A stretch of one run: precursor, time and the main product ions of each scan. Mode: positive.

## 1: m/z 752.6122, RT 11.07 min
- 752.606|100.0
- 227.199|76.1
- 749.522|7.9
- 750.598|6.4
- 109.101|6.0
- 312.288|5.6
- 469.287|5.4
- 629.440|5.2
- 189.168|4.8
- 685.478|4.7
- 315.289|4.4
- 123.082|4.4
- 311.255|4.3
- 311.288|4.2

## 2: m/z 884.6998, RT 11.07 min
- 227.200|100.0
- 884.696|69.2
- 228.204|13.6
- 175.134|13.1
- 881.648|12.4
- 882.707|12.0
- 882.656|11.1
- 880.676|10.5
- 882.621|10.3
- 546.418|10.2
- 291.213|9.9
- 200.123|8.5
- 155.091|8.3
- 283.264|8.3

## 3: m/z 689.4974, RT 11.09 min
- 689.496|100.0
- 405.255|28.5
- 405.230|22.6
- 687.515|18.9
- 686.504|14.0
- 403.245|13.9
- 517.392|11.1
- 309.273|10.6
- 408.231|9.4
- 402.240|9.2
- 387.241|8.8
- 495.411|8.2
- 345.201|7.9
- 359.242|7.7

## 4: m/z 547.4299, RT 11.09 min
- 235.129|100.0
- 547.429|58.7
- 545.412|40.4
- 223.125|25.6
- 233.110|25.1
- 199.163|12.8
- 261.167|12.2
- 261.151|10.0
- 418.333|8.6
- 231.094|8.4
- 188.152|8.1
- 241.206|8.1
- 544.399|8.0
- 175.115|7.8

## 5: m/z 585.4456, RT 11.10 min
- 301.177|100.0
- 585.439|32.1
- 302.178|23.8
- 583.461|22.7
- 303.192|10.9
- 151.114|10.5
- 125.059|9.0
- 583.430|8.6
- 329.211|8.3
- 189.115|7.8
- 195.143|7.6
- 167.102|7.1
- 221.223|7.1
- 273.217|6.9

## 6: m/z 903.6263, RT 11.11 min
- 903.628|100.0
- 900.145|75.2
- 900.656|65.3
- 901.643|43.2
- 901.148|40.2
- 447.292|39.8
- 302.204|32.7
- 563.369|31.8
- 621.418|29.5
- 117.090|28.2
- 175.133|27.1
- 679.467|26.5
- 389.257|23.8
- 273.185|21.6

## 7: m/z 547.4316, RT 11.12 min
- 235.131|100.0
- 547.428|58.9
- 545.414|39.1
- 233.115|31.4
- 236.137|28.5
- 261.135|17.9
- 337.102|15.4
- 151.110|12.3
- 131.086|10.1
- 545.370|9.9
- 173.131|8.7
- 199.218|8.1
- 94.038|7.8
- 327.271|7.7

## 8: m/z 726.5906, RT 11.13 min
- 726.592|100.0
- 723.572|45.1
- 724.582|30.2
- 563.375|10.0
- 438.282|8.3
- 262.254|8.2
- 447.293|7.4
- 505.335|7.1
- 273.185|6.2
- 380.249|6.0
- 285.265|6.0
- 467.312|5.7
- 283.263|5.4
- 469.295|5.1

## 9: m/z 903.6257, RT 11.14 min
- 903.623|100.0
- 901.145|43.4
- 900.145|41.7
- 900.653|37.9
- 175.131|36.6
- 447.289|32.9
- 901.669|30.1
- 215.149|26.7
- 679.461|25.3
- 273.185|24.4
- 302.208|23.2
- 233.176|22.3
- 899.653|21.2
- 389.250|20.8

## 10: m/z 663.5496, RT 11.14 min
- 663.549|100.0
- 227.201|25.9
- 660.482|12.6
- 403.246|12.5
- 661.492|11.6
- 311.297|11.0
- 385.239|7.9
- 312.301|7.1
- 310.279|7.0
- 594.507|7.0
- 365.137|6.8
- 209.127|6.1
- 525.407|5.7
- 193.118|5.1

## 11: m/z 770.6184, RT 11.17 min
- 770.623|100.0
- 768.603|54.2
- 767.599|49.0
- 487.305|19.6
- 283.263|14.9
- 624.472|9.2
- 487.260|8.9
- 121.102|8.9
- 149.134|8.5
- 725.829|8.5
- 755.576|8.4
- 565.450|8.1
- 557.481|7.9
- 281.137|7.7

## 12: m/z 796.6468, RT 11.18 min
- 227.199|100.0
- 796.639|30.8
- 228.199|12.5
- 283.263|7.4
- 177.114|4.9
- 271.222|4.5
- 359.282|4.2
- 333.200|3.3

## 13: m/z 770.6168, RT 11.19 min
- 770.620|100.0
- 767.603|44.0
- 768.600|29.5
- 767.540|20.1
- 284.261|12.5
- 337.114|11.6
- 485.282|10.6
- 226.950|9.9
- 486.288|9.5
- 411.362|8.9
- 233.174|8.8
- 481.348|7.8
- 217.130|7.7
- 766.564|7.7

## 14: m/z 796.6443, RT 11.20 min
- 227.199|100.0
- 796.637|43.6
- 228.203|11.5
- 493.378|5.8
- 283.259|4.8
- 793.552|4.5
- 793.595|4.3
- 226.953|3.9
- 233.175|3.2
- 315.246|3.2
- 261.107|3.1
- 157.123|3.0

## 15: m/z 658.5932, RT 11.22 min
- 309.277|100.0
- 403.245|32.3
- 310.282|19.5
- 656.497|18.5
- 375.210|18.1
- 345.233|17.2
- 311.295|14.9
- 404.246|13.0
- 249.166|10.8
- 655.494|10.8
- 401.230|10.0
- 385.229|9.3
- 307.261|9.1
- 345.196|9.1

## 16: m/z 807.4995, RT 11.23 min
- 493.385|100.0
- 337.103|35.9
- 494.388|32.0
- 338.105|7.4
- 283.262|7.4
- 495.393|6.0
- 381.260|5.9
- 307.258|4.0

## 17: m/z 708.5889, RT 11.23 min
- 227.198|100.0
- 365.132|57.2
- 708.581|54.0
- 228.203|15.9
- 366.139|12.7
- 311.295|9.3
- 453.296|4.8
- 705.519|3.9
- 133.086|3.8
- 706.548|3.8
- 309.272|3.7
- 167.107|3.4
- 706.501|3.4
- 310.285|3.1

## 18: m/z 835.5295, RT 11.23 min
- 493.384|100.0
- 365.135|80.4
- 494.390|29.9
- 309.278|16.7
- 366.133|13.9
- 495.389|9.5
- 381.257|5.7
- 833.679|5.0
- 310.277|4.9
- 832.625|4.8
- 311.288|3.6
- 175.134|3.4
- 133.083|3.3
- 367.137|3.2

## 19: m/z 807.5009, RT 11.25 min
- 493.385|100.0
- 337.102|36.4
- 494.389|30.9
- 283.262|8.3
- 338.107|7.3
- 495.389|4.4
- 323.258|4.2
- 381.267|4.1
- 284.271|3.9
- 309.279|3.9
- 227.125|3.4
- 307.259|3.2
- 805.599|3.1

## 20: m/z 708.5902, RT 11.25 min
- 227.199|100.0
- 708.580|72.5
- 365.134|62.1
- 228.203|20.6
- 366.135|16.1
- 311.292|9.0
- 312.294|6.6
- 133.100|5.2
- 229.205|4.8
- 705.553|4.2
- 147.113|3.7
- 177.110|3.4
- 438.791|3.3
- 453.296|3.3

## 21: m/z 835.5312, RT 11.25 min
- 493.384|100.0
- 365.134|69.4
- 309.277|29.6
- 494.388|20.3
- 366.138|14.2
- 227.200|12.7
- 833.656|8.4
- 549.425|6.8
- 310.282|6.4
- 495.383|5.5
- 381.262|5.3
- 832.615|5.1
- 831.594|5.0
- 550.431|4.5

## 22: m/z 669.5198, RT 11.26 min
- 669.523|100.0
- 667.496|19.3
- 323.257|19.1
- 387.248|17.1
- 385.232|14.5
- 667.533|14.2
- 365.136|13.7
- 383.224|11.9
- 385.190|9.5
- 415.284|8.5
- 401.222|8.2
- 227.180|7.4
- 666.578|7.4
- 413.269|7.0

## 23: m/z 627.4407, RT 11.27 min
- 625.495|100.0
- 505.331|35.2
- 389.247|28.7
- 447.289|28.1
- 307.260|24.8
- 233.171|24.4
- 563.373|23.8
- 621.403|21.0
- 411.345|20.5
- 323.253|20.5
- 291.217|19.3
- 175.133|17.9
- 309.282|17.2
- 245.225|16.4

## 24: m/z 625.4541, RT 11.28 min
- 447.297|100.0
- 233.174|97.4
- 505.335|96.9
- 117.092|85.7
- 389.242|82.3
- 175.130|78.9
- 623.459|64.0
- 563.385|52.6
- 623.519|50.2
- 157.122|48.0
- 622.491|47.2
- 337.106|43.0
- 390.253|39.0
- 331.216|35.4

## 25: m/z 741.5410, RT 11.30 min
- 741.549|100.0
- 739.590|61.9
- 309.282|44.7
- 175.131|43.8
- 563.378|35.4
- 244.163|33.2
- 157.124|31.2
- 233.178|29.2
- 117.090|28.0
- 115.073|24.7
- 525.342|22.4
- 87.046|21.7
- 739.515|21.2
- 506.345|19.5

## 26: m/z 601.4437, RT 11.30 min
- 319.187|100.0
- 317.174|73.9
- 601.441|60.0
- 315.151|56.2
- 599.464|51.2
- 599.425|34.0
- 365.133|31.8
- 321.239|20.3
- 303.193|19.1
- 445.357|17.3
- 343.218|15.2
- 347.220|14.2
- 345.219|13.5
- 317.211|12.6

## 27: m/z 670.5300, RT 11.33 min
- 670.527|100.0
- 323.256|40.7
- 387.246|38.1
- 667.485|20.1
- 668.506|18.5
- 389.224|16.4
- 401.229|15.8
- 385.234|14.8
- 251.232|12.2
- 307.259|11.5
- 228.201|9.4
- 280.265|9.4
- 319.194|9.1
- 599.466|8.6

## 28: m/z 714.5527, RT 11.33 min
- 714.555|100.0
- 323.256|12.9
- 307.259|12.6
- 711.530|11.2
- 712.584|10.3
- 403.248|8.1
- 431.271|7.8
- 282.277|7.5
- 367.355|6.3
- 427.245|6.3
- 227.202|5.4
- 279.228|5.4
- 712.511|5.2
- 175.094|4.5

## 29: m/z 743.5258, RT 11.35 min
- 309.277|100.0
- 741.562|29.3
- 175.130|17.3
- 741.518|14.4
- 310.287|13.2
- 233.173|12.6
- 740.580|11.7
- 679.462|11.0
- 563.371|10.3
- 737.497|9.7
- 397.385|9.0
- 447.298|8.0
- 244.165|7.9
- 545.358|6.5

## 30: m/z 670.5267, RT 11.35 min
- 670.529|100.0
- 387.252|50.8
- 383.220|26.5
- 307.260|22.6
- 365.136|21.4
- 668.491|18.8
- 323.268|16.3
- 667.493|15.6
- 280.266|14.1
- 667.541|13.8
- 389.238|12.4
- 668.542|12.0
- 308.258|10.1
- 384.224|9.7

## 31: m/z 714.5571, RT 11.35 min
- 714.553|100.0
- 323.259|24.2
- 712.537|23.5
- 711.529|20.5
- 429.258|14.8
- 431.277|13.8
- 401.222|12.9
- 309.280|12.5
- 175.114|12.4
- 403.241|10.9
- 427.254|10.1
- 151.149|9.8
- 137.135|9.5
- 228.204|9.1

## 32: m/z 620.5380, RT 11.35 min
- 227.199|100.0
- 228.202|14.6
- 307.188|13.5
- 363.267|12.0
- 617.483|10.5
- 117.090|9.9
- 618.513|8.9
- 87.046|8.8
- 319.184|8.7
- 183.208|8.3
- 209.075|7.5
- 447.289|7.5
- 275.163|7.0
- 563.384|6.6

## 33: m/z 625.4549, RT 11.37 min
- 563.375|100.0
- 621.419|86.0
- 447.290|81.0
- 233.171|73.9
- 117.090|61.7
- 505.337|61.0
- 389.251|59.3
- 175.135|53.4
- 157.121|51.1
- 623.471|51.1
- 186.120|36.9
- 331.211|34.6
- 448.296|34.5
- 291.219|33.6

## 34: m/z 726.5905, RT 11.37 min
- 726.594|100.0
- 723.574|29.4
- 262.251|12.8
- 724.570|10.4
- 133.085|8.9
- 723.513|8.0
- 175.140|7.6
- 263.257|6.8
- 337.107|6.7
- 135.117|5.6
- 724.523|4.8
- 438.294|4.7
- 361.276|4.7
- 285.269|4.6

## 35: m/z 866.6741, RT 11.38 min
- 866.669|100.0
- 864.683|28.0
- 863.670|21.5
- 284.265|15.1
- 863.622|14.6
- 863.731|12.6
- 579.394|11.8
- 283.258|11.2
- 133.089|9.7
- 581.415|8.5
- 482.367|7.4
- 705.534|7.3
- 266.191|6.8
- 181.122|6.8

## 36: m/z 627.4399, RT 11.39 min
- 625.497|100.0
- 447.294|36.9
- 233.174|30.9
- 505.336|30.4
- 389.251|27.0
- 117.090|22.8
- 621.413|22.4
- 563.377|21.0
- 175.133|17.6
- 157.119|15.1
- 291.216|14.4
- 622.419|13.7
- 215.142|13.7
- 115.075|13.3

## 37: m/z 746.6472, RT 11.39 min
- 309.276|100.0
- 310.278|15.7
- 311.291|10.6
- 744.836|8.8
- 743.586|6.6
- 744.549|6.1
- 746.643|5.3
- 744.497|3.5
- 291.230|3.2

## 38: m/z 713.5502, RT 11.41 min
- 713.552|100.0
- 711.519|12.8
- 709.582|12.2
- 429.261|10.2
- 227.201|9.4
- 228.200|8.9
- 710.588|7.4
- 401.227|6.4
- 283.261|5.1
- 431.271|4.8
- 710.534|4.6
- 184.077|3.5
- 403.242|3.4
- 643.445|3.4

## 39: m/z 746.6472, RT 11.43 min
- 309.278|100.0
- 310.280|21.4
- 311.291|8.2
- 744.839|6.8
- 743.590|5.4
- 737.495|4.9
- 743.564|4.8
- 554.364|4.3
- 389.250|3.9
- 447.303|3.3
- 744.611|3.2

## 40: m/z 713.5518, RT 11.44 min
- 713.550|100.0
- 710.601|18.7
- 711.536|16.8
- 228.203|9.8
- 711.501|8.8
- 711.589|8.2
- 429.247|7.8
- 229.205|6.4
- 427.267|6.3
- 401.228|6.1
- 453.295|5.8
- 233.076|5.8
- 709.579|5.5
- 430.302|5.5

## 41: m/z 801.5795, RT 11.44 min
- 801.585|100.0
- 799.566|33.5
- 799.607|23.7
- 799.656|14.0
- 501.273|10.4
- 505.334|9.8
- 633.511|9.3
- 115.074|9.1
- 335.213|8.9
- 489.372|8.6
- 117.092|8.4
- 137.112|8.1
- 634.501|8.1
- 795.561|7.9

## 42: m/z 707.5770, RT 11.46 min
- 707.577|100.0
- 227.198|50.0
- 365.134|37.6
- 311.289|9.7
- 228.203|7.6
- 366.142|7.5
- 309.278|7.4
- 310.284|7.2
- 705.528|4.1
- 453.302|2.4
- 704.511|2.2
- 107.084|2.1
- 283.264|2.1
- 705.475|1.9

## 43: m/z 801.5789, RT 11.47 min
- 801.583|100.0
- 799.597|45.6
- 545.341|21.5
- 798.617|18.9
- 599.466|17.4
- 313.206|15.9
- 679.456|13.5
- 227.201|12.1
- 389.231|12.1
- 797.604|10.9
- 490.350|10.8
- 563.378|10.7
- 175.130|10.5
- 157.117|9.7

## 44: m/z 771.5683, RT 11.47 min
- 769.614|100.0
- 771.572|81.2
- 769.571|70.0
- 487.292|27.3
- 768.610|21.4
- 485.293|19.2
- 767.604|18.6
- 612.467|13.2
- 149.129|12.4
- 337.117|12.4
- 706.593|11.1
- 633.515|9.9
- 767.655|9.6
- 189.164|9.6

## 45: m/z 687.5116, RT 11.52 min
- 401.228|100.0
- 685.502|69.9
- 402.229|25.1
- 684.577|6.1
- 403.237|4.6
- 339.332|3.3
- 279.156|3.0

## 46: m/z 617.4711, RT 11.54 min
- 227.199|100.0
- 319.190|17.6
- 307.187|12.0
- 309.275|11.3
- 617.467|10.9
- 228.203|10.7
- 310.279|6.1
- 615.495|5.5
- 615.456|4.9
- 471.375|4.8
- 217.124|4.0
- 147.118|3.6
- 187.147|3.4
- 303.150|3.2

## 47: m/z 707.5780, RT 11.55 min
- 707.580|100.0
- 365.135|59.6
- 227.200|32.8
- 228.202|9.6
- 366.139|9.5
- 311.289|6.5
- 310.281|5.9
- 705.522|4.1
- 312.293|3.8
- 309.279|3.7
- 367.150|2.5
- 283.261|2.5
- 175.145|2.4
- 704.646|2.1

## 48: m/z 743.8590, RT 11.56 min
- 309.278|100.0
- 175.132|31.6
- 117.091|28.8
- 233.173|23.7
- 741.566|22.0
- 389.249|21.9
- 563.371|20.6
- 621.421|20.3
- 741.529|18.6
- 505.327|18.0
- 447.292|17.8
- 310.282|16.5
- 157.124|15.4
- 186.124|13.6

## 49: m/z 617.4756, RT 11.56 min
- 227.199|100.0
- 319.184|17.5
- 309.275|17.3
- 307.187|16.0
- 617.472|9.3
- 228.203|8.8
- 472.389|4.5
- 395.361|4.5
- 471.378|4.2
- 310.281|4.1
- 615.483|3.7
- 513.394|3.7
- 329.217|3.4
- 334.210|3.2

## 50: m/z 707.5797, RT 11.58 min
- 707.578|100.0
- 365.135|37.4
- 227.198|18.7
- 366.138|14.8
- 311.291|11.3
- 309.280|7.7
- 310.286|4.9
- 705.573|3.0
- 705.471|2.1
- 704.618|2.0
- 643.481|1.9
- 312.297|1.9
- 151.109|1.7
- 269.247|1.7

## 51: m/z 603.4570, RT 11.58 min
- 319.186|100.0
- 603.454|25.6
- 320.190|20.8
- 601.456|7.7
- 601.485|7.2
- 365.137|6.4
- 255.231|4.5
- 317.167|3.8
- 347.215|3.7
- 106.072|3.0

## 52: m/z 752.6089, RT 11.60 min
- 752.609|100.0
- 227.196|29.1
- 749.568|12.6
- 310.281|10.9
- 228.208|7.9
- 750.627|6.8
- 249.096|6.2
- 469.299|6.1
- 485.288|5.6
- 267.156|5.5
- 470.292|4.6
- 269.241|4.5
- 270.256|4.4
- 271.254|4.4

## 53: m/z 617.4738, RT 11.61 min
- 227.200|100.0
- 309.277|31.5
- 310.278|18.1
- 319.188|16.9
- 617.483|10.0
- 615.456|9.5
- 228.206|8.4
- 303.195|8.0
- 311.292|6.8
- 95.086|6.1
- 255.227|5.2
- 301.174|5.1
- 317.168|4.0
- 333.199|3.8

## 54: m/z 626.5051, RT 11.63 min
- 626.506|100.0
- 277.181|22.6
- 317.168|18.8
- 195.101|17.8
- 623.529|15.9
- 167.107|15.2
- 117.090|12.2
- 447.290|11.6
- 213.112|11.0
- 295.191|10.2
- 623.444|10.1
- 389.245|9.7
- 183.102|9.3
- 175.136|9.1

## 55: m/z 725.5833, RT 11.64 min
- 725.586|100.0
- 723.577|31.7
- 723.540|17.3
- 227.201|14.2
- 284.262|13.7
- 411.361|12.7
- 469.292|11.8
- 255.235|10.8
- 722.612|9.7
- 151.114|8.6
- 471.310|8.5
- 283.264|8.3
- 411.286|6.8
- 379.251|6.7

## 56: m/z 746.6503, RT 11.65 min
- 309.277|100.0
- 744.843|29.2
- 310.283|21.3
- 467.307|10.7
- 311.289|8.4
- 744.544|8.4
- 409.275|8.3
- 743.541|8.0
- 438.788|7.8
- 447.282|7.7
- 743.578|7.4
- 95.087|6.7
- 505.335|6.2
- 351.218|6.0

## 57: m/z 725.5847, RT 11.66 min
- 725.585|100.0
- 723.580|24.6
- 469.290|19.7
- 227.199|13.4
- 722.635|12.7
- 443.242|11.9
- 225.163|11.1
- 395.238|10.6
- 337.279|9.9
- 221.113|9.5
- 264.267|9.5
- 411.287|9.5
- 659.515|9.0
- 599.466|8.8

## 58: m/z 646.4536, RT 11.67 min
- 643.488|100.0
- 644.493|76.3
- 273.186|55.8
- 291.215|49.8
- 233.174|45.3
- 447.294|44.4
- 438.284|37.8
- 505.329|36.5
- 175.135|33.8
- 496.322|32.3
- 115.075|29.8
- 337.107|28.1
- 389.242|27.8
- 646.455|26.1

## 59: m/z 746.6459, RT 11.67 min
- 309.276|100.0
- 744.847|56.8
- 743.538|28.8
- 310.282|24.3
- 505.333|20.8
- 447.287|19.6
- 676.592|17.7
- 389.253|17.5
- 525.351|17.1
- 738.517|14.7
- 496.327|13.2
- 467.313|12.6
- 554.874|12.6
- 679.455|11.9

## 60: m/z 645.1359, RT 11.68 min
- 643.493|100.0
- 175.132|55.6
- 233.175|41.6
- 505.336|41.2
- 447.293|40.1
- 389.247|34.9
- 563.380|33.2
- 115.076|32.6
- 361.235|32.4
- 467.802|24.3
- 621.417|23.4
- 117.090|22.3
- 387.246|21.1
- 506.326|20.0

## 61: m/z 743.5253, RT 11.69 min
- 175.133|100.0
- 309.276|87.5
- 233.174|75.4
- 505.332|74.9
- 389.247|69.4
- 117.091|59.0
- 621.416|58.3
- 215.142|54.5
- 447.295|52.0
- 737.499|50.4
- 157.119|44.7
- 741.576|42.3
- 563.375|40.9
- 409.266|40.1

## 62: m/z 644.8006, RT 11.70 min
- 117.090|100.0
- 233.174|85.4
- 505.331|74.9
- 563.377|64.0
- 389.255|59.4
- 447.290|49.8
- 621.420|45.8
- 448.292|42.0
- 438.281|41.6
- 361.242|40.4
- 641.463|37.8
- 359.211|37.5
- 642.487|32.8
- 313.199|28.5

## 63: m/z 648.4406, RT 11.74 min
- 337.105|100.0
- 648.440|21.0
- 117.090|11.3
- 563.378|10.7
- 645.493|10.7
- 505.330|10.4
- 447.289|10.1
- 621.414|9.9
- 338.109|7.1
- 438.283|6.5
- 646.494|6.3
- 467.300|5.8
- 389.254|5.7
- 646.451|5.7

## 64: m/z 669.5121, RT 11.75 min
- 669.513|100.0
- 385.231|55.4
- 387.250|32.4
- 666.565|24.0
- 365.133|23.6
- 667.562|23.5
- 386.236|21.8
- 667.500|15.8
- 383.220|14.4
- 648.768|12.6
- 411.289|11.4
- 367.372|10.8
- 191.146|10.2
- 151.114|9.6

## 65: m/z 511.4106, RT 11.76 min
- 227.139|100.0
- 511.405|31.0
- 240.267|18.4
- 422.468|16.1
- 228.144|14.0
- 423.482|5.4
- 145.101|3.4

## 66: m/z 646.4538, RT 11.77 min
- 563.380|100.0
- 621.417|99.8
- 157.124|94.4
- 175.134|92.7
- 389.249|85.8
- 505.333|78.0
- 233.173|75.3
- 117.090|72.9
- 447.292|68.6
- 622.420|67.0
- 291.213|55.4
- 273.187|53.2
- 467.305|45.2
- 409.265|44.0

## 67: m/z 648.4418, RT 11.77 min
- 337.104|100.0
- 648.440|31.5
- 505.332|15.0
- 233.170|12.2
- 338.105|10.8
- 175.136|9.6
- 389.252|8.8
- 447.292|8.4
- 645.514|8.3
- 563.376|8.2
- 467.304|7.7
- 438.290|7.3
- 496.322|7.0
- 273.184|6.7

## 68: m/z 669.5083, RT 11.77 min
- 385.232|100.0
- 669.514|84.0
- 386.239|25.1
- 666.569|13.9
- 387.245|12.7
- 648.431|11.6
- 667.519|10.9
- 383.219|9.6
- 366.142|9.0
- 365.135|7.5
- 151.114|7.2
- 228.205|7.1
- 124.089|6.2
- 373.229|6.1

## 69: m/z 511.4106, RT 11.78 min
- 227.141|100.0
- 511.410|32.5
- 422.473|16.5
- 240.270|14.5
- 105.071|10.7
- 228.138|10.7
- 95.084|9.7
- 188.100|7.6
- 163.002|6.6
- 227.201|5.4
- 257.253|5.2
- 188.149|5.1
- 385.183|4.8
- 172.977|4.6

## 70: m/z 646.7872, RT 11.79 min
- 447.288|100.0
- 337.105|96.9
- 621.415|81.6
- 563.370|72.5
- 233.173|69.7
- 505.332|64.6
- 186.123|49.6
- 389.250|49.0
- 117.092|48.0
- 175.132|35.0
- 157.123|33.1
- 380.744|28.4
- 409.267|25.7
- 331.226|24.1

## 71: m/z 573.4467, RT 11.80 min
- 227.201|100.0
- 233.115|44.1
- 573.450|35.5
- 291.194|21.6
- 261.145|18.7
- 228.205|14.5
- 365.135|9.2
- 571.429|5.7
- 263.167|5.5
- 127.148|4.8
- 133.082|4.6
- 423.355|4.6
- 285.270|4.4
- 256.241|4.1

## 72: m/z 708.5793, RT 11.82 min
- 708.584|100.0
- 365.134|94.5
- 366.139|22.1
- 311.297|8.7
- 227.198|7.8
- 706.523|6.6
- 395.286|6.6
- 428.207|6.3
- 119.085|5.7
- 283.265|5.6
- 367.134|5.5
- 159.111|5.1
- 693.541|4.9
- 705.485|4.8

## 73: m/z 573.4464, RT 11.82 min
- 227.200|100.0
- 233.113|61.6
- 291.191|37.3
- 573.452|34.9
- 261.148|20.5
- 337.101|10.6
- 251.121|8.4
- 312.291|8.3
- 254.990|6.1
- 95.088|6.0
- 267.279|5.9
- 443.365|5.6
- 203.187|5.3
- 277.025|5.3

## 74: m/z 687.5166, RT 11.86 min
- 403.242|100.0
- 687.515|66.4
- 401.229|48.7
- 685.514|36.2
- 684.541|17.6
- 402.222|15.8
- 387.205|12.7
- 373.202|12.6
- 501.396|11.5
- 337.273|10.0
- 337.156|9.0
- 137.058|8.9
- 297.285|8.9
- 329.209|8.6

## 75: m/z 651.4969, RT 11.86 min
- 337.103|100.0
- 648.778|26.9
- 338.109|22.9
- 367.222|19.7
- 648.442|18.4
- 648.102|13.3
- 649.106|7.3
- 651.505|7.0
- 395.254|6.2
- 368.219|5.0
- 371.222|3.4

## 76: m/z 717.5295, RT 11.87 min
- 283.261|100.0
- 717.528|87.5
- 715.556|42.9
- 403.234|24.1
- 119.088|20.2
- 431.270|20.1
- 714.558|17.4
- 404.264|15.3
- 183.105|15.2
- 267.154|15.0
- 323.243|12.9
- 307.262|12.8
- 310.278|12.1
- 337.110|11.2

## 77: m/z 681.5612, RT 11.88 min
- 365.136|100.0
- 681.563|70.7
- 337.105|51.5
- 679.547|24.0
- 366.137|22.4
- 338.107|13.2
- 283.263|7.4
- 367.141|6.1
- 207.138|5.4
- 151.109|5.2
- 397.266|5.1
- 361.230|5.0
- 262.256|4.2
- 403.251|3.9

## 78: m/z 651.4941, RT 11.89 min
- 337.103|100.0
- 338.107|24.0
- 648.775|19.8
- 648.439|19.5
- 367.220|12.0
- 649.102|8.0
- 648.102|7.6
- 368.226|6.9
- 339.107|4.5
- 651.488|4.2
- 145.101|3.3
- 649.523|3.3
- 369.246|3.1
- 107.086|3.0

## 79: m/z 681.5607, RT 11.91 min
- 365.134|100.0
- 681.559|63.5
- 337.103|38.1
- 366.138|24.6
- 679.543|14.2
- 338.107|11.5
- 151.113|5.9
- 401.230|5.1
- 367.140|4.7
- 283.262|3.9
- 397.265|3.8
- 339.104|3.5

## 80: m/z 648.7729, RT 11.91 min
- 337.103|100.0
- 648.773|20.7
- 389.249|14.6
- 447.293|9.4
- 338.108|8.7
- 505.332|8.7
- 563.372|8.2
- 233.173|6.9
- 621.421|6.7
- 409.268|5.2
- 186.123|5.1
- 175.132|5.0
- 438.287|4.9
- 117.089|4.5

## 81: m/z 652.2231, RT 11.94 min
- 337.104|100.0
- 338.107|19.9
- 649.110|11.5
- 371.254|7.7
- 649.440|6.1
- 648.785|5.3
- 367.229|3.9
- 648.440|3.2

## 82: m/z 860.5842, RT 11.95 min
- 792.599|100.0
- 793.605|57.5
- 794.608|16.2
- 467.309|15.8
- 233.174|15.4
- 858.620|11.8
- 857.613|11.7
- 133.087|11.7
- 856.593|10.4
- 662.609|10.1
- 133.102|9.9
- 203.180|9.9
- 814.569|9.8
- 738.503|8.9

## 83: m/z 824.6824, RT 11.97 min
- 255.229|100.0
- 822.657|26.7
- 256.235|21.6
- 283.264|18.8
- 297.283|16.0
- 496.337|13.5
- 821.670|13.2
- 295.195|12.6
- 512.405|12.4
- 257.241|12.2
- 365.148|11.8
- 298.283|11.3
- 563.380|10.9
- 267.181|10.6

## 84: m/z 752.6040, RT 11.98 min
- 752.607|100.0
- 750.575|65.0
- 749.597|58.2
- 309.279|40.7
- 413.260|40.7
- 470.296|38.9
- 467.276|33.3
- 469.285|32.4
- 750.837|31.7
- 133.098|29.1
- 481.299|28.2
- 157.088|26.5
- 685.549|25.8
- 165.093|25.4

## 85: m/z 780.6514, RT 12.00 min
- 255.230|100.0
- 777.602|50.7
- 256.234|28.6
- 778.615|26.1
- 283.262|25.0
- 297.274|21.7
- 299.259|14.8
- 621.419|14.8
- 777.549|14.6
- 525.325|13.6
- 184.073|13.3
- 778.674|12.5
- 448.298|11.7
- 497.337|11.4

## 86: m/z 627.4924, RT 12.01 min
- 343.225|100.0
- 625.483|50.4
- 319.186|46.3
- 627.498|35.2
- 371.254|32.4
- 283.262|20.6
- 151.111|19.5
- 107.085|19.3
- 299.167|17.1
- 355.077|16.1
- 121.099|15.5
- 343.191|15.5
- 344.227|14.7
- 111.088|14.2

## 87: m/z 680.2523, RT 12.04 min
- 365.134|100.0
- 337.103|39.8
- 366.137|18.1
- 283.262|13.1
- 395.254|8.9
- 338.104|8.8
- 151.112|4.7
- 284.264|3.7
- 367.137|3.2

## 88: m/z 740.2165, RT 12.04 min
- 233.174|100.0
- 563.372|64.2
- 621.414|57.8
- 157.121|48.0
- 447.292|46.9
- 467.301|44.3
- 175.134|41.2
- 738.566|40.9
- 409.264|37.9
- 389.254|37.9
- 448.289|37.5
- 505.333|37.5
- 737.619|32.6
- 737.543|32.3

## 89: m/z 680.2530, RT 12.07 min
- 365.134|100.0
- 337.102|55.3
- 283.261|22.0
- 366.138|15.2
- 395.256|11.3
- 397.266|9.6
- 338.105|9.3
- 367.140|4.8
- 284.264|4.7
- 396.264|4.2

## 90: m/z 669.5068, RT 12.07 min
- 385.236|100.0
- 669.502|55.8
- 667.527|39.9
- 666.561|33.0
- 227.144|31.0
- 365.130|30.4
- 325.198|24.7
- 666.772|23.4
- 387.241|23.3
- 667.465|22.5
- 511.410|22.3
- 299.154|17.0
- 366.139|17.0
- 665.536|16.9

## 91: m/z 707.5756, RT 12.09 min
- 365.135|100.0
- 707.578|42.3
- 311.292|33.0
- 366.137|28.5
- 151.111|13.1
- 453.305|12.4
- 705.563|6.2
- 312.296|6.1
- 704.579|5.5
- 309.290|4.8
- 159.117|4.7
- 247.058|4.4
- 371.260|4.1
- 105.100|4.0

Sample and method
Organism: Homo sapiens
MS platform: maXis
Study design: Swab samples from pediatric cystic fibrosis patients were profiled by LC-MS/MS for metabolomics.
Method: maXis LC-MS/MS
Clinical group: pediatric cystic fibrosis
Study: Pediatric CF samples
